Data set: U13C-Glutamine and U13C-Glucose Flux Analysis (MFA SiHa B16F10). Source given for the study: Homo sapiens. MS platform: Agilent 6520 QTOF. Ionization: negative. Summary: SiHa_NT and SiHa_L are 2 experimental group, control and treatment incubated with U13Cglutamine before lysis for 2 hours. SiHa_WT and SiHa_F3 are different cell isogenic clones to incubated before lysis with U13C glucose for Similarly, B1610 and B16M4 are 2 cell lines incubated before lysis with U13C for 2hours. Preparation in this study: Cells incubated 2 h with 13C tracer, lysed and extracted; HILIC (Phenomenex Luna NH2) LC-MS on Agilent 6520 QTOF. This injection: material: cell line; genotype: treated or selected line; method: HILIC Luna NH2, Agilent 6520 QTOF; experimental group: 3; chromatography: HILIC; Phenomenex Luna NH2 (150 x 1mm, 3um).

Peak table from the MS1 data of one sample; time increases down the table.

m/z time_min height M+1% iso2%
272.100 3.19 1.3e3 - -
758.515 3.21 1.5e3 - -
778.527 3.21 1.3e3 - -
174.956 3.21 1.2e3 - -
560.215 3.21 1.2e3 - -
364.975 3.23 2.1e3 - -
783.526 3.23 2.0e3 - -
120.987 3.24 2.2e3 - -
451.270 3.24 1.9e3 - -
152.002 3.26 2.7e3 - -
392.285 3.26 1.4e3 - -
740.519 3.26 1.2e3 - -
390.268 3.28 3.9e3 - -
731.489 3.28 2.6e3 - -
237.110 3.28 1.2e3 - -
823.544 3.29 4.3e3 52 -
211.074 3.29 2.7e3 - -
847.549 3.29 1.7e3 61 -
454.280 3.29 1.2e3 - -
662.468 3.29 1.2e3 - -
305.010 3.31 4.0e3 - -
741.506 3.31 1.2e3 - -
297.152 3.33 4.3e3 23 -
723.499 3.33 3.8e3 - -
287.000 3.33 2.8e3 - -
786.538 3.34 3.0e3 - -
227.031 3.34 2.1e3 - -
275.106 3.34 1.3e3 - -
313.167 3.34 1.2e3 - -
768.514 3.34 1.2e3 - -
691.455 3.36 2.4e3 55 -
758.531 3.36 1.4e3 - -
222.050 3.36 1.2e3 - -
275.104 3.38 1.2e3 - -
739.515 3.39 2.3e3 70 -
812.547 3.39 1.8e3 - -
784.555 3.39 1.5e3 - -
768.536 3.39 1.3e3 - -
323.019 3.39 1.3e3 - -
388.253 3.41 2.0e3 - -
